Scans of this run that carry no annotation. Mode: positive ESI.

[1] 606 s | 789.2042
vs [over 70%]: m/z 789.2011
s [30 to 70%]: m/z 124.0845, 784.8722, 785.1996
m [10 to 30%]: m/z 439.2003, 769.5301, 785.5300
w [up to 10%]: m/z 125.0810, 324.2365, 329.8889, 331.2202, 591.3715, 769.8594, 770.8585, 778.5386, 785.4744, 786.5291, 787.5702

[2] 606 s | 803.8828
vs [over 70%]: m/z 803.8788
m [10 to 30%]: m/z 784.1904, 800.2101
w [up to 10%]: m/z 633.4124, 679.4496, 706.8394, 717.9911, 720.0330, 750.4924, 754.8367, 755.1940, 765.4320, 770.1928, 799.5365, 799.8752, 801.5748, 801.8912, 802.2308

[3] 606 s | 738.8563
vs [over 70%]: m/z 735.5002, 735.8351, 736.1634
m [10 to 30%]: m/z 161.1189, 215.1422, 340.2386, 389.2534, 409.2664, 467.3076, 489.3140, 517.3354, 518.3436, 565.3522, 663.4478, 720.8275, 735.1664, 736.5109, 738.8574

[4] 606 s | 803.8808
vs [over 70%]: m/z 803.8796
w [up to 10%]: m/z 87.0464, 117.0901, 331.7329, 349.9065, 706.1498, 706.4879, 737.4996, 754.8451, 755.5157, 766.5189, 799.8906, 800.5289, 801.2100, 801.5267, 801.8962, 802.0416, 802.2150

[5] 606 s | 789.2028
vs [over 70%]: m/z 789.2028
s [30 to 70%]: m/z 124.0888, 785.1965
m [10 to 30%]: m/z 125.0810, 305.8723, 769.5291, 784.8595, 785.5297, 785.8689, 786.5361
w [up to 10%]: m/z 175.1297, 253.8536, 321.2173, 663.4595, 706.1560, 781.5410, 784.5210, 787.2117

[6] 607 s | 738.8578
vs [over 70%]: m/z 735.4960, 735.8377
s [30 to 70%]: m/z 117.0915, 679.4725, 733.5084, 735.1537, 736.5073, 738.8640
m [10 to 30%]: m/z 99.0814, 108.0845, 175.1299, 352.2279, 460.2975, 563.3551, 686.8028, 734.6673, 736.1642, 736.9825

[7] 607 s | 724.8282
vs [over 70%]: m/z 685.4350
s [30 to 70%]: m/z 686.4367, 721.1607, 721.4953
m [10 to 30%]: m/z 721.8263, 724.8228
w [up to 10%]: m/z 439.2031, 663.4536, 687.4393, 720.8220, 722.1498, 722.4889

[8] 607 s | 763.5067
vs [over 70%]: m/z 706.1471, 706.4791
s [30 to 70%]: m/z 101.0710, 706.8173, 707.1469, 739.8287, 740.1746, 760.1807
m [10 to 30%]: m/z 206.1325, 233.1729, 402.2565, 446.2895, 591.3821, 651.4310, 740.5131, 759.5180, 759.8396, 760.5112

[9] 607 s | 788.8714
vs [over 70%]: m/z 788.8677
s [30 to 70%]: m/z 784.8676, 785.1971
m [10 to 30%]: m/z 124.0856, 784.5286, 785.5366, 786.5459, 787.2214
w [up to 10%]: m/z 87.0450, 125.0804, 505.3328, 706.4827, 764.5104, 769.5309, 769.8575, 785.6898, 786.8112, 787.2746

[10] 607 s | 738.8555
vs [over 70%]: m/z 735.8340, 736.1652, 736.4899
s [30 to 70%]: m/z 99.0833, 117.0898, 213.1184, 215.1476, 233.1707, 397.9371, 437.3061, 524.3367, 679.4681, 735.5047
m [10 to 30%]: m/z 389.2592, 551.4017, 554.3677, 735.9761, 736.7209

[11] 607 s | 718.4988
vs [over 70%]: m/z 715.8106
s [30 to 70%]: m/z 117.0907, 495.2642, 714.9769, 715.4831, 716.1373, 716.4777
m [10 to 30%]: m/z 175.1310, 325.2127, 383.2626, 438.2948, 447.2878, 467.3057, 551.3297, 663.4548, 714.7224, 715.1557, 718.5018

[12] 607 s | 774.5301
vs [over 70%]: m/z 770.5269, 774.5268
s [30 to 70%]: m/z 770.8578
m [10 to 30%]: m/z 186.1267, 720.8258, 754.8346, 755.1758, 770.1866, 771.2004, 771.5310, 771.8696
w [up to 10%]: m/z 364.2552, 583.8683, 603.4662, 635.1259, 679.4493, 715.8220, 755.8713

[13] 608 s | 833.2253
vs [over 70%]: m/z 833.2292
s [30 to 70%]: m/z 173.0786
m [10 to 30%]: m/z 829.5989, 831.2346, 831.5807
w [up to 10%]: m/z 99.0793, 186.1216, 233.1805, 273.2071, 496.3295, 706.1544, 746.5441, 774.5104, 778.8606, 779.1956, 784.5469, 789.2068, 829.1017

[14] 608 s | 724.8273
vs [over 70%]: m/z 685.4374, 721.1626, 721.4969
s [30 to 70%]: m/z 686.4404, 721.8289, 724.8238
m [10 to 30%]: m/z 663.4465, 687.4420, 720.8240, 722.1641
w [up to 10%]: m/z 87.0432, 130.0988, 233.1715, 247.8280, 505.3283, 706.4749, 721.2216, 722.4999

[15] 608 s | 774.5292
vs [over 70%]: m/z 770.5242, 774.5318
s [30 to 70%]: m/z 770.1987
m [10 to 30%]: m/z 157.1222, 721.1614, 754.8477, 755.5253, 770.8651, 771.1950, 772.0134, 773.0060
w [up to 10%]: m/z 137.1046, 235.1587, 448.3022, 721.4778, 721.8248, 755.1730, 771.5933

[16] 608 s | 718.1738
vs [over 70%]: m/z 715.8215
s [30 to 70%]: m/z 715.4791, 716.1507, 716.4885
m [10 to 30%]: m/z 117.0916, 157.1222, 267.1777, 305.8704, 371.2414, 409.2679, 467.8141, 495.3203, 525.3505, 554.3536, 563.3715, 583.3960, 663.4509, 715.3377

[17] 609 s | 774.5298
vs [over 70%]: m/z 770.5246, 774.5284
m [10 to 30%]: m/z 525.3594, 755.1767, 770.1876, 770.8580, 771.1984, 771.5319, 771.8632, 772.5262
w [up to 10%]: m/z 140.0967, 175.1286, 291.2068, 305.8698, 715.8162, 754.8446, 755.5153, 772.8591

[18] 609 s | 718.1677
vs [over 70%]: m/z 715.4795, 715.8118, 716.1453
m [10 to 30%]: m/z 175.1382, 233.1755, 267.1702, 286.8591, 306.2088, 371.7421, 379.2480, 438.2903, 467.3003, 495.3195, 496.3317, 641.9458, 699.9744, 715.1584, 716.4993

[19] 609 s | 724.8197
vs [over 70%]: m/z 685.4349, 721.1652, 724.8205
s [30 to 70%]: m/z 686.4427, 721.4883
m [10 to 30%]: m/z 663.4479, 706.1483, 706.4824, 720.8285, 721.8292, 722.1518
w [up to 10%]: m/z 115.0741, 117.0913, 185.1161, 439.1993, 447.2914, 551.3370, 722.4943

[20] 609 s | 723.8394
vs [over 70%]: m/z 720.8241, 721.1586
s [30 to 70%]: m/z 685.4321, 721.4916, 721.8206
m [10 to 30%]: m/z 117.0898, 686.4328, 706.4742, 722.1560, 723.8462
w [up to 10%]: m/z 87.0467, 364.2446, 663.4539, 664.4594, 706.1362, 706.8232, 721.9738, 722.2451

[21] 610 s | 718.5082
vs [over 70%]: m/z 715.8156, 716.1444
s [30 to 70%]: m/z 247.8310, 267.1781, 438.2868, 715.4799, 716.4843
m [10 to 30%]: m/z 81.0307, 87.0448, 101.0956, 117.0871, 157.1216, 408.2506, 409.2720, 466.3083, 496.3206, 715.1439, 716.8254

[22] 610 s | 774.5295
vs [over 70%]: m/z 774.5295
s [30 to 70%]: m/z 770.5267
m [10 to 30%]: m/z 755.1674, 770.1780, 770.8598
w [up to 10%]: m/z 117.0897, 249.0647, 431.2668, 706.1497, 722.1475, 754.4722, 754.8492, 755.5021, 755.8535, 771.1944, 771.5219, 771.8187, 772.4953

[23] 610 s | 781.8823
vs [over 70%]: m/z 725.4946, 725.8332, 779.5248
s [30 to 70%]: m/z 724.8271, 726.1617, 726.5126, 755.1790, 778.2732, 778.8578, 779.1910
m [10 to 30%]: m/z 475.3070, 525.3553, 621.4171, 740.5016, 749.5317, 755.5256, 778.0634, 778.5444

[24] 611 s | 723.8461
vs [over 70%]: m/z 720.8223, 721.1617, 721.4855
s [30 to 70%]: m/z 685.4379
m [10 to 30%]: m/z 99.0801, 101.0984, 215.1598, 302.2051, 387.2393, 496.3394, 551.3195, 686.4343, 706.1477, 706.4794, 721.2489, 721.8206, 722.1624, 723.8364

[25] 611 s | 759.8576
vs [over 70%]: m/z 755.8488, 756.1824
s [30 to 70%]: m/z 706.1556, 706.4847, 756.5226, 759.8532
m [10 to 30%]: m/z 706.8162, 740.1675, 740.5111, 741.1791, 755.1874, 755.5049, 756.0340, 757.7667
w [up to 10%]: m/z 195.1534, 725.4899, 757.8588, 758.0241

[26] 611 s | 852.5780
vs [over 70%]: m/z 852.5798
s [30 to 70%]: m/z 848.5809, 850.6085
m [10 to 30%]: m/z 175.1354, 186.1206, 215.1455, 475.6565, 740.1633, 740.5015, 794.8942, 803.5443, 816.8085, 848.2327, 848.2680, 848.9152, 849.1016, 849.2501, 849.5910

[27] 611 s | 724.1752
vs [over 70%]: m/z 720.8225
s [30 to 70%]: m/z 685.4387, 721.1569, 721.4902
m [10 to 30%]: m/z 233.1737, 325.2183, 409.2654, 686.4444, 706.1407, 720.9814, 721.8274, 721.9788, 722.1591, 722.4825, 724.1740
w [up to 10%]: m/z 117.0880, 215.1647, 496.3351

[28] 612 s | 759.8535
vs [over 70%]: m/z 755.8495, 759.8506
s [30 to 70%]: m/z 706.4874, 706.8235, 756.1832, 756.5290, 757.5226
m [10 to 30%]: m/z 117.0914, 562.3835, 706.1472, 707.1577, 740.1690, 740.5007, 740.5508, 740.8435, 755.5194, 756.0437, 758.2009

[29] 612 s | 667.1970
vs [over 70%]: m/z 667.1946
m [10 to 30%]: m/z 140.0782, 266.1875, 267.1961, 268.1676, 271.8521, 280.2130, 285.1363, 285.1631, 363.8809, 600.1171, 600.6006, 608.4140, 632.9589, 661.4430, 663.9548, 664.1221, 665.4552

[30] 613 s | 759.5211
vs [over 70%]: m/z 755.5189
s [30 to 70%]: m/z 755.8540, 756.1799, 759.5148
m [10 to 30%]: m/z 706.1392, 706.4886, 740.1751, 740.5128, 755.1782, 756.0397, 756.5178, 757.1995
w [up to 10%]: m/z 589.4799, 707.1656, 740.8368, 741.5067, 757.5229, 757.8660

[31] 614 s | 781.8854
vs [over 70%]: m/z 725.8322
s [30 to 70%]: m/z 725.4919, 726.1649, 779.5278
m [10 to 30%]: m/z 81.0304, 267.1931, 402.2553, 409.2661, 504.3150, 554.3671, 598.4233, 679.4438, 726.5023, 740.1476, 755.5101, 760.5196, 778.8510, 779.1868

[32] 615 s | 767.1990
vs [over 70%]: m/z 764.1777
s [30 to 70%]: m/z 117.0878, 725.8256, 740.8364, 764.5159, 764.8600, 765.1843, 765.5084
m [10 to 30%]: m/z 99.1178, 101.0698, 215.1434, 277.1816, 305.8689, 345.2309, 380.2424, 402.2534, 737.4903, 741.1649

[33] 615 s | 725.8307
vs [over 70%]: m/z 725.8304
w [up to 10%]: m/z 99.0818, 117.0928, 157.1191, 186.1241, 267.1766, 305.8667, 313.1985, 325.2162, 438.2921, 621.4203, 679.4603, 685.4323, 686.4531, 718.8482, 723.5053, 723.8486, 724.1735

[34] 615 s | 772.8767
vs [over 70%]: m/z 769.5179, 769.8556
s [30 to 70%]: m/z 769.1896, 770.1814, 770.5308
m [10 to 30%]: m/z 371.2377, 409.2775, 496.3569, 505.3196, 511.3324, 545.4237, 725.5137, 728.4908, 740.5023, 768.8563, 769.2504
w [up to 10%]: m/z 145.0988, 754.8404

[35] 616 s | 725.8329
vs [over 70%]: m/z 725.8307
w [up to 10%]: m/z 99.0794, 108.0855, 115.0762, 247.8300, 305.8713, 331.2075, 438.2881, 447.2923, 467.3108, 505.3357, 545.3611, 621.4122, 685.4417, 686.4497, 723.5118, 723.8446, 724.1727

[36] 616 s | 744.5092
vs [over 70%]: m/z 740.8397
s [30 to 70%]: m/z 740.5051, 741.1778
m [10 to 30%]: m/z 741.5070
w [up to 10%]: m/z 725.8329, 740.1774, 741.8468, 744.5115

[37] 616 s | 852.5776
vs [over 70%]: m/z 852.5784
m [10 to 30%]: m/z 186.1170, 393.7507, 583.3871, 695.4554, 740.5065, 774.1890, 789.2107, 803.8931, 804.4453, 848.2173, 848.4944, 849.0873, 849.5958, 849.9304, 850.0723, 850.6097, 850.9329

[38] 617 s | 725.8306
vs [over 70%]: m/z 725.8315
w [up to 10%]: m/z 117.0910, 175.1349, 244.1652, 247.8286, 248.1642, 267.1751, 286.8596, 305.8717, 325.2263, 438.2942, 467.3145, 467.8142, 679.4661, 685.4384, 686.4405, 723.8463, 724.1772

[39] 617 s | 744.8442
vs [over 70%]: m/z 740.8448, 741.1729
s [30 to 70%]: m/z 741.5098
m [10 to 30%]: m/z 725.4902, 725.8334, 726.1667, 726.4994, 741.8465, 742.1732, 744.8454
w [up to 10%]: m/z 272.1783, 547.3672, 563.3578, 700.2155, 721.4840, 740.5008, 743.1788

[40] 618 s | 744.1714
vs [over 70%]: m/z 740.5070, 740.8410
s [30 to 70%]: m/z 740.1709, 741.1729
m [10 to 30%]: m/z 741.5112, 744.1683
w [up to 10%]: m/z 725.5004, 725.8361, 740.5759, 741.8433

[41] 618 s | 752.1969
vs [over 70%]: m/z 725.8345
s [30 to 70%]: m/z 726.1631, 749.8448, 750.1712, 750.5030
m [10 to 30%]: m/z 161.1192, 340.2256, 380.7518, 439.7942, 496.8422, 725.5155, 726.4913, 726.8242, 735.4912, 737.5146, 748.5276, 748.8448, 749.4925

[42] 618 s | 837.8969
vs [over 70%]: m/z 837.9036
m [10 to 30%]: m/z 442.3225, 554.3723, 834.0828
w [up to 10%]: m/z 233.1709, 393.7810, 487.3390, 726.5101, 759.8447, 774.5212, 779.4999, 833.2272, 833.5796, 833.8947, 834.3527, 834.5344, 835.9194, 836.2383

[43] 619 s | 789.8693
vs [over 70%]: m/z 789.8750
m [10 to 30%]: m/z 787.2228, 787.5414, 787.8832, 788.2267
w [up to 10%]: m/z 186.1196, 350.2492, 364.2510, 466.7977, 467.8040, 612.9538, 725.8280, 729.1588, 740.1742, 740.8322, 752.9831, 771.7426, 786.5291

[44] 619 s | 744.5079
vs [over 70%]: m/z 740.5063, 740.8413
s [30 to 70%]: m/z 741.1760
m [10 to 30%]: m/z 725.4952, 741.5127, 744.5068
w [up to 10%]: m/z 725.8396, 740.1688, 741.8411

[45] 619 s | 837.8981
vs [over 70%]: m/z 837.9016
m [10 to 30%]: m/z 173.0796, 833.8988
w [up to 10%]: m/z 175.1310, 359.9051, 725.4920, 726.4977, 740.5131, 759.8544, 789.2229, 807.0734, 817.5549, 818.2103, 833.5732, 834.5917, 835.1268, 835.2334, 835.5687

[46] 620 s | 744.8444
vs [over 70%]: m/z 741.1736
s [30 to 70%]: m/z 740.8405, 741.5118, 744.8448
m [10 to 30%]: m/z 725.4946, 725.8211, 726.1706, 726.4955, 740.5080, 741.8424, 743.1728
w [up to 10%]: m/z 233.1764, 313.2038, 338.2601, 466.3186, 741.0308, 742.4688, 742.8435

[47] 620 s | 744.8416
vs [over 70%]: m/z 740.8380, 744.8423
s [30 to 70%]: m/z 741.1692, 741.5088
m [10 to 30%]: m/z 725.4940, 725.8281, 726.1616, 741.8393, 742.1710, 742.5057
w [up to 10%]: m/z 117.0923, 253.8450, 621.3986, 681.9733, 740.5118, 741.8958, 742.8446, 743.1836

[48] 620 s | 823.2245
vs [over 70%]: m/z 823.2215
m [10 to 30%]: m/z 819.2189, 821.5628
w [up to 10%]: m/z 264.1738, 460.7925, 503.1440, 705.8254, 740.1700, 740.4992, 774.1973, 818.8931, 819.0881, 819.5482, 819.5916, 820.5941, 821.0527, 821.2201, 821.4961

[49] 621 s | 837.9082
vs [over 70%]: m/z 837.9046
m [10 to 30%]: m/z 173.0763
w [up to 10%]: m/z 87.0463, 292.1903, 300.0434, 526.3473, 725.4954, 725.8276, 785.5015, 809.0617, 814.2119, 815.5634, 818.8694, 833.2396, 833.5491, 834.5710, 835.5959, 836.1143

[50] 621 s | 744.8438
vs [over 70%]: m/z 741.1737, 744.8408
s [30 to 70%]: m/z 740.8458, 741.5146
m [10 to 30%]: m/z 725.4853, 725.8226, 726.1682, 740.4926, 741.8434, 742.1765, 743.1964
w [up to 10%]: m/z 117.0944, 267.1778, 389.2506, 726.4907, 741.2822, 742.5093, 742.7565

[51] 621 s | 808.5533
vs [over 70%]: m/z 808.5522
s [30 to 70%]: m/z 804.5526, 804.8799
m [10 to 30%]: m/z 725.8198, 788.8715, 789.2112, 789.8588, 804.2266, 805.2028, 806.5669
w [up to 10%]: m/z 101.0942, 213.0164, 257.8401, 536.3857, 725.5101, 789.5388, 794.5433, 805.1613

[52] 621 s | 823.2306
vs [over 70%]: m/z 823.2278
m [10 to 30%]: m/z 819.5552
w [up to 10%]: m/z 117.0918, 344.9100, 434.2825, 725.4835, 725.8204, 763.5068, 769.8634, 774.5766, 802.5767, 803.5474, 818.9019, 819.2300, 820.8831, 821.0901, 821.2460, 821.5692

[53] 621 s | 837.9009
vs [over 70%]: m/z 837.9123
m [10 to 30%]: m/z 380.2455, 678.7786, 725.5118, 778.5312, 833.5643, 834.6013, 835.0880, 835.5903, 836.0825
w [up to 10%]: m/z 313.1942, 325.8738, 563.3755, 607.4087, 789.2108, 832.7533, 833.8677, 836.2283

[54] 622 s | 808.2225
vs [over 70%]: m/z 804.2139, 808.2139
s [30 to 70%]: m/z 803.8786, 804.5463
m [10 to 30%]: m/z 467.3114, 774.1874, 788.8782, 804.8842, 805.2123, 805.5681, 806.5750
w [up to 10%]: m/z 590.3879, 726.1677, 754.1542, 759.5390, 805.0530, 805.5177, 806.0854

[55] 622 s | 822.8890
vs [over 70%]: m/z 822.8958
m [10 to 30%]: m/z 336.9810, 482.3106, 774.2027, 804.2061, 818.5584, 818.8915, 819.2355, 819.5431
w [up to 10%]: m/z 305.8664, 385.2755, 424.7577, 712.5369, 744.8439, 759.8411, 764.8417, 774.5403, 819.0709

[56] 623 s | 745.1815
vs [over 70%]: m/z 745.1764
m [10 to 30%]: m/z 725.4938, 725.8308, 726.1566, 741.1794, 741.5088
w [up to 10%]: m/z 233.1820, 247.1532, 305.8752, 467.3228, 726.4958, 740.8469, 741.1006, 741.8432, 742.5263, 742.8507, 743.3652, 743.5043

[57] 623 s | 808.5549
vs [over 70%]: m/z 808.5491
m [10 to 30%]: m/z 788.8678, 789.2047, 804.2227, 804.5696, 804.8784, 805.2441, 806.5601, 806.8726
w [up to 10%]: m/z 255.1308, 487.3170, 496.8411, 583.3994, 725.8395, 759.5161, 759.8503, 789.5361, 805.8825

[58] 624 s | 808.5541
vs [over 70%]: m/z 808.5507
m [10 to 30%]: m/z 804.5525, 806.8990
w [up to 10%]: m/z 115.0762, 187.1255, 723.4758, 726.1642, 747.9880, 759.8540, 789.5155, 804.2339, 804.8852, 805.2180, 805.5827, 805.8799, 806.0810, 806.1558, 806.5812

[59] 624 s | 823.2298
vs [over 70%]: m/z 823.2304
m [10 to 30%]: m/z 819.5698, 821.5900
w [up to 10%]: m/z 117.0893, 199.1295, 343.8904, 366.0013, 403.2950, 417.8539, 725.5019, 772.5356, 773.2326, 774.1993, 818.9067, 819.2299, 819.9097, 821.0723, 821.2427

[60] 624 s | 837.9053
vs [over 70%]: m/z 837.9078
w [up to 10%]: m/z 173.0791, 273.1894, 287.1511, 305.8741, 380.7354, 467.3021, 670.4615, 759.5106, 774.5187, 788.8683, 808.9059, 834.1020, 834.6359, 835.0818, 835.5525, 835.8881, 836.0942

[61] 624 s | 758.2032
vs [over 70%]: m/z 754.8430
s [30 to 70%]: m/z 157.1237, 313.2016, 325.2212, 754.5169, 755.1785, 755.5112, 755.8453, 756.0375, 756.1869, 758.2120
m [10 to 30%]: m/z 137.1060, 320.8771, 429.2784, 460.2993, 679.4590, 740.5085, 756.5320

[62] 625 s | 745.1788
vs [over 70%]: m/z 745.1781
m [10 to 30%]: m/z 725.5027
w [up to 10%]: m/z 175.1338, 213.1081, 233.1719, 313.2020, 505.3216, 725.8234, 726.4998, 740.8372, 741.1747, 741.5192, 742.4606, 742.5132, 742.6944, 742.9915, 743.3596, 743.5061

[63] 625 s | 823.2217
vs [over 70%]: m/z 823.2252
m [10 to 30%]: m/z 821.5627
w [up to 10%]: m/z 437.7808, 487.8280, 494.9818, 597.4003, 605.3621, 677.4814, 725.8384, 745.5070, 774.5297, 774.8745, 775.1938, 803.8418, 804.2097, 819.2124, 820.8942, 821.2444

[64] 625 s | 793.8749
vs [over 70%]: m/z 789.8713, 793.8747
s [30 to 70%]: m/z 774.2004, 774.5278, 789.5430, 790.2087
m [10 to 30%]: m/z 511.8611, 594.3900, 735.4892, 745.1733, 774.8606, 786.2031, 790.5597, 790.8846, 791.2689, 791.5471, 791.6276, 792.2809

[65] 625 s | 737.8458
vs [over 70%]: m/z 734.8207, 735.1741, 735.4981, 735.8350, 735.9003
s [30 to 70%]: m/z 100.0918, 175.1335, 185.1168, 254.1720, 267.1771, 273.1892, 325.2226, 408.7606, 438.7911, 466.3065, 467.3059, 525.4186, 692.9511

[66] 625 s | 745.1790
vs [over 70%]: m/z 745.1757
w [up to 10%]: m/z 99.0820, 137.1071, 233.1791, 273.1887, 363.9037, 447.2956, 679.4632, 725.4988, 725.8275, 726.1708, 726.5019, 740.9956, 741.1737, 741.5057, 741.8359, 743.1874, 743.5193

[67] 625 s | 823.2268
vs [over 70%]: m/z 823.2243
m [10 to 30%]: m/z 819.5556, 821.5635
w [up to 10%]: m/z 115.0758, 395.0270, 570.8551, 692.7236, 730.6182, 744.8327, 759.5266, 759.8354, 774.1943, 774.5118, 775.1887, 795.5441, 811.8246, 820.0707, 820.5957

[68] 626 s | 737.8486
vs [over 70%]: m/z 734.8325, 735.1604
s [30 to 70%]: m/z 735.4929
m [10 to 30%]: m/z 117.0915, 186.1236, 244.1672, 505.3336, 525.3566, 525.8446, 583.3918, 583.8777, 699.4839, 734.1658, 734.5081, 734.8909, 735.7411, 735.8402, 736.0038

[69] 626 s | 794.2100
vs [over 70%]: m/z 794.2115
s [30 to 70%]: m/z 774.1911, 789.8680
m [10 to 30%]: m/z 584.4111, 680.4698, 725.7367, 740.4865, 774.5269, 774.8480, 790.1956, 790.8773, 791.8884
w [up to 10%]: m/z 331.2029, 736.5038, 740.1719, 754.9589, 790.2723, 792.5659

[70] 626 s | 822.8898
vs [over 70%]: m/z 822.8887
m [10 to 30%]: m/z 818.8973
w [up to 10%]: m/z 233.1643, 319.8831, 343.2118, 369.2469, 707.9703, 755.6373, 757.5172, 774.8581, 789.1982, 818.2105, 819.0526, 819.2125, 819.5784, 820.5706, 820.9011, 821.0668

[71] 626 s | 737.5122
vs [over 70%]: m/z 734.8316, 735.5020
s [30 to 70%]: m/z 186.1256, 233.1767, 247.8323, 325.2177, 351.2327, 364.2474, 438.2807, 467.3160, 467.8190, 496.3280, 525.8328, 677.4384, 734.5501, 734.8878, 735.1636, 735.8176

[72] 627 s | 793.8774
vs [over 70%]: m/z 793.8727
s [30 to 70%]: m/z 789.8638
m [10 to 30%]: m/z 774.1903, 774.5223, 774.8582, 789.5336, 790.2051, 790.5479, 791.0731, 791.5241, 791.8840
w [up to 10%]: m/z 99.0795, 424.2675, 518.3458, 739.5093, 791.9457, 792.1757, 792.2347

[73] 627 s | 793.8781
vs [over 70%]: m/z 793.8763
m [10 to 30%]: m/z 774.1902, 789.8711, 790.2043, 790.5352
w [up to 10%]: m/z 117.0901, 505.6880, 560.5266, 565.3974, 703.4672, 745.1770, 759.8513, 774.5253, 789.2629, 789.5339, 790.8646, 791.5621, 791.8940

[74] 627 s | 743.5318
vs [over 70%]: m/z 740.5098
s [30 to 70%]: m/z 740.1601, 740.8383
m [10 to 30%]: m/z 157.1213, 351.2295, 389.2511, 409.2706, 725.4749, 725.8353, 737.4851, 737.8527, 739.8409, 739.8889, 739.9830, 740.0270, 740.2533, 741.1679, 741.5009
